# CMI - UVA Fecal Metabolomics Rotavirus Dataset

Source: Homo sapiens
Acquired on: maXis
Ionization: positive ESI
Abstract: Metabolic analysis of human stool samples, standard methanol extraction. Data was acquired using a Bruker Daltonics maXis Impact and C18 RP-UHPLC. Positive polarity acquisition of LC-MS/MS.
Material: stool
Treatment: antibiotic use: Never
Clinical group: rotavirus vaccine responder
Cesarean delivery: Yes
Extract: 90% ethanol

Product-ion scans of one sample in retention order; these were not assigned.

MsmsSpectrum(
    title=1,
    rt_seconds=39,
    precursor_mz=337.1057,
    mzs=[86.0967,110.0615,126.9465,136.0788,149.0604,151.1013,174.9969,176.9931,181.9821,182.9916,192.0073,192.9958,218.9942,219.0152,246.0293,246.1351,261.0695,266.0440,292.8763,319.2199,333.1584,337.1064],
    intensities=[3,4,3,3,5,3,3,3,3,3,3,4,3,4,3,3,3,3,3,3,5,100]
)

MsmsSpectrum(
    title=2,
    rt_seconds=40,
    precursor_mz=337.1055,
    mzs=[81.0385,84.0718,100.0782,105.0359,126.0526,127.0107,146.9729,149.0627,164.9772,167.9723,175.1065,181.9808,187.0159,193.0370,209.1309,239.1591,249.0449,262.9957,282.1588,320.1309,330.0500,337.1081],
    intensities=[3,3,4,3,4,4,4,9,4,3,3,3,4,4,4,5,4,3,5,12,4,100]
)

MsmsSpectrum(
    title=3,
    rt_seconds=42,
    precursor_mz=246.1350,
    mzs=[83.0362,84.0805,84.9594,86.0960,88.0382,105.0295,116.0726,127.0564,129.9642,131.0570,132.0613,144.1011,145.0741,164.9836,175.1184,182.1161,183.0167,191.0264,200.1309,202.0387,230.1424,246.1378],
    intensities=[17,29,16,22,24,15,33,17,16,29,21,15,17,25,20,22,15,26,32,18,42,100]
)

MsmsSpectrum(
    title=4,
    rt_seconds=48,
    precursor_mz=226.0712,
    mzs=[100.9692,102.9478,105.0337,114.0906,115.9811,130.0523,132.9961,141.0256,143.9626,149.0603,151.1020,153.0849,159.9677,167.0680,169.0923,176.0649,177.0530,179.0221,181.0404,184.9882,211.1052,226.0696],
    intensities=[10,13,23,7,12,11,12,11,8,100,9,9,8,23,9,8,19,17,9,7,8,16]
)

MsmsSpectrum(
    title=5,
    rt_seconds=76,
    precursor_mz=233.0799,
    mzs=[84.9605,86.0947,100.9313,100.9896,125.9864,131.1270,143.0124,143.9966,144.9593,147.1183,157.9921,158.0149,162.9709,163.0269,164.9879,175.0022,181.0376,189.0058,190.9678,193.0047,208.9778,233.0792],
    intensities=[28,6,6,7,5,7,5,13,9,6,7,5,14,13,5,6,14,8,9,13,22,100]
)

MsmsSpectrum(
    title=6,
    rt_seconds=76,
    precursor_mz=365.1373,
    mzs=[116.0439,126.0547,145.0522,154.0971,170.0591,173.1130,175.0307,180.9836,184.0950,230.0186,233.9863,240.0996,255.0414,255.9231,267.0705,276.0617,292.1715,293.0453,326.9214,327.0916,336.9520,365.1416],
    intensities=[11,57,9,11,20,9,10,8,9,11,9,8,15,11,13,8,11,11,9,13,11,100]
)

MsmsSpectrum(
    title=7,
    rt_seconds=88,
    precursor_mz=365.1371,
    mzs=[81.0330,138.0212,139.9564,144.9812,163.0622,179.1344,183.0147,210.9846,213.0123,213.9214,228.9367,235.0555,238.9166,261.1294,309.1163,309.1596,320.9616,321.0813,324.9939,334.1081,338.9733,365.1408],
    intensities=[9,12,8,11,8,7,13,10,13,10,8,14,9,8,8,11,10,12,14,12,9,100]
)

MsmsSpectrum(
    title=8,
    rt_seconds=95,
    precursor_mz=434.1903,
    mzs=[89.1086,100.0761,107.9911,112.0874,123.0560,130.1432,131.0000,166.1319,201.0683,206.0842,223.0475,237.0421,238.8218,242.8849,245.0373,286.0390,323.1704,336.8075,354.7990,392.1785,416.1891,434.1870],
    intensities=[5,5,5,6,5,5,6,5,8,5,5,6,5,5,6,6,6,6,5,11,8,100]
)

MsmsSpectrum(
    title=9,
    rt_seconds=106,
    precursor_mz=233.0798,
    mzs=[84.9590,85.0669,113.9658,125.9881,131.9741,139.0728,141.0496,144.0064,144.9590,147.0560,155.1129,162.9700,163.0307,163.9753,169.0235,181.0406,192.9801,193.0122,207.0709,208.9762,209.0298,233.0816],
    intensities=[80,8,16,14,7,10,6,7,27,7,8,53,9,11,6,17,10,12,7,7,11,100]
)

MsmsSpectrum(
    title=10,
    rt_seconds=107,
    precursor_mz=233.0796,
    mzs=[84.9585,118.9424,120.0816,124.0540,125.9822,128.9853,134.9730,144.9599,145.0188,147.9594,156.8441,162.0051,162.9717,163.0450,168.0075,180.9814,185.0169,186.1474,190.9616,192.9982,206.9903,233.0805],
    intensities=[35,14,6,6,7,10,6,8,7,7,6,6,10,8,9,11,6,6,11,11,7,100]
)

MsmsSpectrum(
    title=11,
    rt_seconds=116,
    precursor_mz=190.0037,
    mzs=[79.0209,84.9590,90.9416,98.9775,102.9681,116.9296,118.9423,125.9910,129.0511,131.9759,144.0063,144.9563,152.9543,157.0882,161.1074,162.0111,162.9700,163.0299,165.0072,174.1472,181.0370,185.0280],
    intensities=[7,100,8,6,13,6,8,14,8,12,23,21,9,7,10,9,14,18,10,7,8,9]
)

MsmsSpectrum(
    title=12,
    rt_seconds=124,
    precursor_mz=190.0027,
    mzs=[81.0695,84.9582,86.9909,98.9772,102.9690,105.0332,118.9747,131.0692,136.9529,143.0027,144.9532,161.9269,162.9361,162.9734,163.0258,165.0482,168.9261,179.0234,179.9783,180.0255,180.9775,181.0254],
    intensities=[12,100,10,9,22,12,13,9,9,15,19,11,9,11,13,9,9,9,9,8,11,19]
)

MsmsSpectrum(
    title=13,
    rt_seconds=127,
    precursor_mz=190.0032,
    mzs=[84.9591,86.9857,87.0679,101.0184,102.9462,102.9706,117.0594,118.9415,125.9855,128.8315,130.0177,133.0141,145.0179,149.0143,162.0520,162.9717,162.9880,163.0307,165.0620,171.0345,172.9498,181.0392],
    intensities=[100,12,10,11,5,20,10,17,54,7,15,7,8,9,9,16,13,10,11,9,7,15]
)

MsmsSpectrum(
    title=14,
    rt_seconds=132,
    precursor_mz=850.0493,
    mzs=[183.9527,228.9134,232.0275,233.0766,240.9797,244.9201,246.9227,300.8998,411.9474,471.9603,472.9386,494.5227,510.9217,543.9362,623.8559,655.9717,675.9837,707.0304,807.9359,808.0087,808.9814,809.0248],
    intensities=[10,11,6,6,6,7,9,6,6,6,6,6,7,6,7,6,10,6,6,100,11,13]
)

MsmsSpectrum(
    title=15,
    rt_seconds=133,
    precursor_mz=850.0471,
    mzs=[99.9809,164.9544,227.9272,234.9723,236.9610,245.9403,247.9290,276.9089,319.9390,328.9669,372.9958,442.8416,443.3565,457.4983,563.9930,583.9864,611.9424,656.1808,675.9808,734.8577,808.0106,809.0051],
    intensities=[7,6,8,8,8,12,6,6,9,9,7,6,8,8,8,12,6,6,25,6,100,9]
)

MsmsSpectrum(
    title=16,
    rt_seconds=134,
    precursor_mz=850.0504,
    mzs=[163.0387,164.9619,175.9908,212.9198,228.9147,244.9224,245.9334,247.9339,248.9169,273.9653,277.9562,317.9457,320.9134,345.9992,431.9496,451.9489,655.9540,675.6941,675.9821,695.9813,807.9940,808.9970],
    intensities=[6,6,10,5,8,6,10,10,7,5,5,6,6,8,8,10,7,5,23,6,100,29]
)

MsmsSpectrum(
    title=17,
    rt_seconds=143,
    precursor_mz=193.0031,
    mzs=[84.9613,86.0946,98.9741,99.0059,107.0290,107.0489,107.9592,108.9919,118.9494,122.0177,129.0567,132.1043,132.9736,135.0464,136.9583,146.1008,148.1086,164.9897,170.9765,174.9993,183.0191,193.0062],
    intensities=[74,39,53,64,54,42,42,51,49,45,64,41,50,82,63,75,51,45,62,41,79,100]
)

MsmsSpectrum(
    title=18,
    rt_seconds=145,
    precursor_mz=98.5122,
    mzs=[79.0136,87.0021,96.0091],
    intensities=[80,100,74]
)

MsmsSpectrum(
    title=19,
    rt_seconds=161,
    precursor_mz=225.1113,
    mzs=[77.0049,82.0506,84.0839,96.0183,99.0844,113.0605,121.1084,138.0436,142.0732,143.0905,149.0609,149.0942,151.1140,153.0862,169.0618,178.1225,185.0821,192.0370,207.1016,207.1465,209.1487,225.1109],
    intensities=[7,8,8,7,11,15,7,9,8,8,10,16,11,10,10,14,8,10,10,13,11,100]
)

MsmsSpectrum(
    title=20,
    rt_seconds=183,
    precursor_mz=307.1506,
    mzs=[81.0689,95.0870,109.0666,121.0668,121.0987,123.0777,125.0911,145.1053,148.0752,151.0883,152.0812,153.0392,155.0742,159.0753,173.0630,233.0351,246.1807,288.1989,297.1288,305.1414,305.2111,307.1497],
    intensities=[5,15,8,10,6,8,5,8,6,6,5,8,5,5,5,6,8,13,6,10,11,100]
)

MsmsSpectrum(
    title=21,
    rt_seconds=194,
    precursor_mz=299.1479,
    mzs=[85.0270,97.1040,99.0801,105.0359,111.0810,127.0487,127.0765,132.0290,135.1132,141.0764,144.0575,183.1244,185.1321,197.0572,200.0883,211.0781,212.0906,265.0977,265.1205,265.1433,297.1561,299.1474],
    intensities=[14,10,10,8,11,14,11,13,8,11,8,9,8,13,9,14,8,11,9,11,22,100]
)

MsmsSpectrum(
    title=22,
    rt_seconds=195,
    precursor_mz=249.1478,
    mzs=[103.0551,107.0849,119.0803,120.0828,129.1025,132.0853,134.0970,135.0810,138.0949,141.1387,150.0280,150.0656,155.1214,159.0704,165.0467,168.9944,172.0919,189.8998,206.1916,226.1023,231.0858,249.1480],
    intensities=[6,6,7,6,6,8,12,7,6,6,9,6,7,7,8,6,9,7,6,7,7,100]
)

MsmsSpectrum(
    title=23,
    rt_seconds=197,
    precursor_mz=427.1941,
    mzs=[83.0508,93.0695,97.1014,105.0696,123.0428,141.0858,149.0948,153.0885,156.0877,165.0953,177.0533,182.1087,205.1135,209.1188,243.1235,275.1274,307.1454,309.1665,409.2808,425.2146,425.2656,427.1955],
    intensities=[6,7,6,6,9,5,6,5,5,7,5,8,5,5,7,8,5,5,5,8,15,100]
)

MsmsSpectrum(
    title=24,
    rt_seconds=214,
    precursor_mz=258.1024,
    mzs=[105.0337,106.0372,112.9906,117.0906,123.0461,139.0740,147.9836,154.0759,160.9915,163.0766,164.0797,173.0503,179.0022,191.0606,197.0129,197.0851,206.0892,209.0691,215.0237,239.1278,240.1340,258.1027],
    intensities=[80,20,4,28,6,7,4,8,18,100,74,5,20,9,35,21,22,8,37,4,7,21]
)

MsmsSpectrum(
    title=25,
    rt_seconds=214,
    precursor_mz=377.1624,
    mzs=[85.0667,105.0333,109.0648,121.1008,140.0715,143.0824,160.9924,179.0010,197.0134,197.0842,198.0161,206.0923,209.0706,215.0200,258.1035,259.1080,277.0757,283.0284,295.0871,357.2402,357.2675,368.1613],
    intensities=[2,4,3,2,3,2,10,21,18,9,4,4,3,7,100,9,3,3,8,3,6,2]
)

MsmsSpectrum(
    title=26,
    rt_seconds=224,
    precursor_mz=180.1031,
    mzs=[80.0437,85.0752,93.0558,97.9891,105.0342,107.0721,115.0078,120.0439,121.0489,123.0802,137.0484,138.0493,152.0726,164.0968,165.0068,180.1041],
    intensities=[8,10,11,7,12,8,9,95,11,10,89,8,64,11,10,100]
)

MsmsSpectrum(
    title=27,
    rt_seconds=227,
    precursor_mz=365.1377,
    mzs=[81.0688,105.0698,115.0670,132.0794,135.0733,137.1024,145.1051,149.0603,161.1203,181.1201,188.0361,198.0906,218.1033,235.0906,286.6846,325.1482,326.9075,328.6744,335.6920,362.9476,363.1984,365.1377],
    intensities=[11,20,9,11,8,12,12,8,10,11,9,9,11,9,12,8,10,8,9,10,17,100]
)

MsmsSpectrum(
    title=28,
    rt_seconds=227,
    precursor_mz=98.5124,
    mzs=[86.0164,87.0044,88.0196,96.0319],
    intensities=[62,100,30,77]
)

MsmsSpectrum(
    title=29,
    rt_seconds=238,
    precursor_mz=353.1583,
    mzs=[84.0800,119.0687,127.0427,136.1071,149.1334,151.0764,159.1204,168.0539,176.1108,179.0438,183.1326,185.1367,187.1524,196.0917,197.1365,253.0641,259.1734,266.1219,279.1939,297.1588,351.2192,353.1568],
    intensities=[14,12,11,12,15,11,25,14,22,14,11,12,13,13,13,12,15,14,16,12,23,100]
)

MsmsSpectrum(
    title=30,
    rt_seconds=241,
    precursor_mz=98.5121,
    mzs=[87.0033,96.0103],
    intensities=[78,100]
)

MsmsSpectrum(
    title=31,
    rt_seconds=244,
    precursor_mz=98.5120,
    mzs=[77.9985,87.0035,96.0083],
    intensities=[49,25,100]
)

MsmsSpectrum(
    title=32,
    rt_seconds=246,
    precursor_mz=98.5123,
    mzs=[81.0167,87.0029,88.0029,96.0094,97.0099],
    intensities=[65,100,17,68,47]
)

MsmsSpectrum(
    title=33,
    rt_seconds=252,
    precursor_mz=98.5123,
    mzs=[77.0014,87.0036,88.0234,96.0122,97.0088],
    intensities=[60,100,89,85,74]
)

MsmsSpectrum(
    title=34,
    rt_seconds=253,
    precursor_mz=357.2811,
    mzs=[85.0279,101.0700,105.0341,107.0875,109.1024,121.1009,133.0972,143.0933,147.1194,151.1171,161.1332,163.0775,201.1641,223.1450,261.1743,275.2074,297.2106,332.0082,341.2515,355.1484,355.2210,357.2836],
    intensities=[27,20,33,17,34,20,18,14,25,15,31,21,21,18,19,17,20,14,14,15,16,100]
)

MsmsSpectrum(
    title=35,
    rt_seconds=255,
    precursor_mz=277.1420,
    mzs=[81.0716,95.0836,105.0341,109.1002,125.0929,128.0071,131.0848,134.0071,134.0988,135.0774,167.0063,167.1046,184.1035,207.0077,211.2067,212.2088,215.1163,217.1008,229.2545,233.1282,267.1505,272.2348],
    intensities=[40,34,41,37,49,41,55,52,39,39,37,45,40,44,92,100,54,39,46,38,40,36]
)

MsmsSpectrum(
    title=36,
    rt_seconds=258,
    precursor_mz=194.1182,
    mzs=[87.0818,107.0447,107.0909,108.0900,116.9650,125.9651,134.0609,139.0759,146.9999,149.1039,149.1334,150.0582,151.0612,151.1446,152.0661,166.0889,174.0900,174.9913,179.0896,194.1198],
    intensities=[7,5,13,6,7,6,21,5,8,7,6,15,29,4,9,13,6,8,4,100]
)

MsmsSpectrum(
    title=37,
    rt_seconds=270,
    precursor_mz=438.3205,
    mzs=[91.0557,97.1029,105.0703,107.0842,109.1009,110.9743,123.1186,124.0368,137.0979,158.9830,160.9893,171.0844,215.1283,229.0707,239.1243,261.1038,279.1017,287.1374,298.1873,383.0562,436.3067,438.3197],
    intensities=[25,10,22,25,12,10,10,12,15,12,16,14,10,16,15,16,13,10,10,10,16,100]
)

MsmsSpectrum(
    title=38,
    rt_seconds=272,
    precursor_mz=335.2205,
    mzs=[84.0793,95.0151,97.9909,105.0333,106.0350,125.0577,145.0879,147.1162,149.0589,150.0645,151.0766,153.8896,192.1391,195.0989,195.1514,204.0575,217.0614,255.1015,296.2517,333.2082,333.2458,335.2210],
    intensities=[1,1,1,1,2,1,1,1,6,4,3,1,2,3,1,2,1,1,1,3,1,100]
)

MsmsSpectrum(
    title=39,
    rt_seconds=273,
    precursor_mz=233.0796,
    mzs=[83.0887,93.0006,113.9847,119.0548,126.1012,146.0993,161.0654,168.0545,183.0717,191.1058,204.1400,209.1116,211.0495,219.1382,221.0384,224.1360,233.0783],
    intensities=[8,6,7,12,8,4,11,9,8,13,14,9,7,8,8,5,100]
)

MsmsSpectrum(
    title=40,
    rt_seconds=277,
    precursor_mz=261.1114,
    mzs=[84.0531,95.0972,116.0281,131.0066,136.0076,136.1104,136.9509,138.0598,142.0862,157.0999,172.0038,175.0318,183.1384,189.0779,190.8748,230.1108,242.0569,243.1977,251.0140,251.0849,261.1128],
    intensities=[7,7,2,6,5,5,5,7,5,5,5,6,9,6,4,8,8,5,6,7,100]
)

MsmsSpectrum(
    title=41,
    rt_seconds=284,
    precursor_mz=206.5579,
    mzs=[78.0359,95.0450,100.9929,104.9915,105.0336,106.0350,117.0027,122.0928,147.9766,160.9951,161.9902,164.9831,165.9968,168.9876,171.9518,179.0002,182.9886,184.0036,195.9766,197.0147,198.0195,204.0591],
    intensities=[4,7,6,4,100,10,9,5,4,17,5,5,12,4,5,14,4,6,6,30,6,5]
)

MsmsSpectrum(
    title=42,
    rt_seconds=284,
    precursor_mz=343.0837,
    mzs=[77.0381,81.0334,105.0340,106.0360,132.9741,149.0610,150.0603,153.9908,163.0771,180.9854,194.9746,212.9893,220.9892,239.0019,257.0240,265.0197,267.0160,269.0090,283.0272,284.0278,285.0305,287.0245],
    intensities=[5,4,100,3,2,49,4,2,3,2,3,3,2,5,2,5,6,4,25,3,10,3]
)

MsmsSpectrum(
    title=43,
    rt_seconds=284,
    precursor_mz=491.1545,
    mzs=[105.0336,106.0367,149.0600,150.0643,160.9914,179.0025,197.0132,215.0235,285.0686,334.0978,335.1001,336.0994,371.0843,475.1109,476.1089],
    intensities=[12,1,13,1,5,4,5,4,1,100,9,2,1,2,1]
)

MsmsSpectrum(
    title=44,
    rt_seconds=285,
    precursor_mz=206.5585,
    mzs=[77.0401,81.0341,81.0628,95.0456,105.0344,106.0353,107.0366,110.9527,112.1225,115.0585,128.0632,160.9639,160.9932,162.9822,178.9998,179.9597,180.0083,183.9995,195.0469,197.0136,199.0196,204.0549],
    intensities=[13,13,6,8,100,28,5,5,7,7,5,6,22,5,14,5,5,13,7,36,7,13]
)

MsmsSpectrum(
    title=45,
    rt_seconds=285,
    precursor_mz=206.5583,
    mzs=[77.0377,92.9464,97.1016,99.0797,105.0329,106.0361,125.9856,144.9753,147.9857,150.0677,162.9831,165.9976,166.9771,174.1006,179.0044,187.1203,195.0490,196.1345,197.0134,199.0241,199.9700,200.9991],
    intensities=[4,3,3,5,100,12,5,3,4,4,4,6,3,3,4,8,7,5,27,3,4,4]
)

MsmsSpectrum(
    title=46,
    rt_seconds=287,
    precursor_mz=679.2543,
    mzs=[99.0496,123.0802,133.0890,149.0638,197.0165,209.1254,263.0803,264.0957,337.0651,337.1044,338.1191,346.1510,349.8609,365.1382,366.1456,367.2429,495.2357,501.3507,619.2256,622.3773,640.2965,677.3791],
    intensities=[5,6,7,8,7,5,6,6,6,47,5,5,6,100,16,7,5,6,6,6,6,6]
)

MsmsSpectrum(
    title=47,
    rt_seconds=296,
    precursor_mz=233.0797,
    mzs=[83.0883,84.9608,100.9885,102.9697,105.0326,137.0539,137.1363,149.0141,149.0653,150.9324,157.0678,162.0118,163.0257,167.0224,173.1349,175.0636,179.0014,203.9398,209.0603,210.0911,226.0489,233.0827],
    intensities=[13,7,14,7,10,11,7,13,9,7,6,13,6,8,11,8,7,8,8,15,10,100]
)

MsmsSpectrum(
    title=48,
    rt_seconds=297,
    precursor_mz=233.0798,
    mzs=[101.0231,102.0293,105.0350,125.9921,132.9609,143.9998,151.9474,167.0039,172.0406,178.1248,182.0689,186.9169,201.7885,209.1106,222.1231,233.0808],
    intensities=[33,13,16,6,6,10,7,6,4,8,3,5,4,10,13,100]
)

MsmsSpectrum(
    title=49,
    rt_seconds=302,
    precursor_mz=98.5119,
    mzs=[77.9995,85.0255,88.0041,97.0109],
    intensities=[100,49,34,70]
)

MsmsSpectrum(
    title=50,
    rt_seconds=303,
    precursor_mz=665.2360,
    mzs=[89.0598,102.0690,124.0829,125.0956,133.0880,157.0980,162.0959,177.1151,190.1341,217.1616,237.1123,242.0453,301.1145,303.1175,320.1376,337.1053,338.1202,351.1230,352.1286,355.1823,410.1312,663.3593],
    intensities=[29,14,12,7,12,7,9,15,8,8,7,8,8,8,8,90,17,100,13,7,7,7]
)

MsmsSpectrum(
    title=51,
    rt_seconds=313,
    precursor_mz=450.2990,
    mzs=[81.0680,83.0862,85.0303,95.0868,98.0265,128.0331,135.1199,149.0609,153.0928,179.0403,278.2863,296.2990,337.1277,366.2658,376.2656,387.1470,402.3481,405.1623,413.3053,435.2724,448.1501,450.3012],
    intensities=[24,57,52,39,35,29,45,24,31,34,100,90,32,25,29,38,36,58,46,29,30,91]
)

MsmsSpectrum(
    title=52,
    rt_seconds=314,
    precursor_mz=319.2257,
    mzs=[106.0367,107.0374,109.0917,123.1165,125.0590,143.0699,147.0127,147.9999,150.0632,172.1283,187.1453,193.1003,195.1729,212.1379,215.0598,225.1120,255.0181,277.0177,298.2736,300.7993,303.2305,317.2150],
    intensities=[82,65,90,55,71,63,65,61,47,76,51,69,100,59,71,86,47,55,61,67,61,100]
)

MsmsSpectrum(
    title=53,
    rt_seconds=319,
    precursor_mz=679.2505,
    mzs=[109.1034,150.0120,184.0751,186.0653,194.0961,257.8182,281.1205,326.1594,329.1178,337.0603,337.1046,337.2356,338.1111,339.1129,358.3044,365.1355,366.1380,461.2810,676.2976,676.3867,676.4265,677.3864],
    intensities=[6,3,3,3,3,3,3,3,3,3,100,3,21,3,3,65,10,3,3,3,3,4]
)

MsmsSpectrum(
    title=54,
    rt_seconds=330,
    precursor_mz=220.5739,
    mzs=[77.0382,95.0853,97.1040,104.9426,105.0340,106.0376,147.9848,153.9945,160.9913,163.0780,164.0794,165.9998,166.9886,179.0029,194.9790,197.0141,198.0170,211.0265,211.9876,215.0244,216.0322,218.0788],
    intensities=[10,5,5,5,100,24,5,5,11,21,4,5,5,20,8,21,8,6,4,36,4,5]
)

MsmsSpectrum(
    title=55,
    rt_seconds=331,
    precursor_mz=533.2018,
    mzs=[81.0686,105.0333,106.0385,133.0913,160.9897,163.0762,177.1118,179.0032,197.0151,215.0216,261.0822,301.0362,301.1102,302.1089,310.1176,362.0723,362.1285,363.1317,399.1108,503.1363,504.1519,521.1495],
    intensities=[2,35,5,3,8,30,2,5,6,6,2,2,23,4,2,3,100,13,6,11,4,8]
)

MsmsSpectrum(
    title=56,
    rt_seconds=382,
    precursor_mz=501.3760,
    mzs=[95.0851,111.1189,121.0683,123.0820,128.0631,134.1071,139.0784,155.1023,166.8218,189.1081,209.9694,222.1743,265.1876,378.2651,379.1538,395.1711,415.1829,431.2705,433.1967,482.3633,499.3264,501.3768],
    intensities=[2,3,2,2,2,2,2,2,2,3,2,3,2,2,3,2,2,2,2,2,3,100]
)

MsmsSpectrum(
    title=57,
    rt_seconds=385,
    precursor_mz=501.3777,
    mzs=[105.0690,116.9500,137.1057,137.1319,144.9649,149.0602,158.1044,159.1256,160.9926,174.9907,192.0493,203.8966,240.9864,277.0439,304.1932,319.0035,362.9213,396.2157,465.2617,498.2760,499.2853,501.3784],
    intensities=[5,5,5,4,4,6,3,4,3,4,4,3,6,4,3,4,3,4,3,20,4,100]
)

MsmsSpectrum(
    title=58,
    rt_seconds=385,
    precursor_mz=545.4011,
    mzs=[95.0844,113.0778,132.9027,135.1182,153.0904,164.0686,182.0495,187.1161,189.0392,193.0957,233.1265,235.1456,257.1053,280.9604,303.2383,321.3674,322.0929,335.1898,337.2032,471.3279,525.3848,545.4063],
    intensities=[3,3,3,3,5,3,3,3,3,3,3,3,3,3,3,3,4,5,3,3,3,100]
)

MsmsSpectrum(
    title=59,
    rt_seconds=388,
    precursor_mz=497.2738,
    mzs=[85.1010,125.0509,133.0853,134.0964,138.0717,139.0578,140.9455,166.0867,191.0636,193.1257,196.0787,199.1428,238.0267,243.1310,250.1750,267.1668,303.1775,367.2077,494.1947,495.1518,495.3119,497.2745],
    intensities=[2,2,3,2,2,2,2,2,2,2,2,2,2,2,2,2,2,3,2,2,3,100]
)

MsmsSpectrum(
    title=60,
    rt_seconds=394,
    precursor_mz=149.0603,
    mzs=[98.9553,105.0344,116.9695,121.0294,122.0726,126.9664,128.9633,138.0643,149.0619],
    intensities=[4,25,17,9,5,12,6,8,100]
)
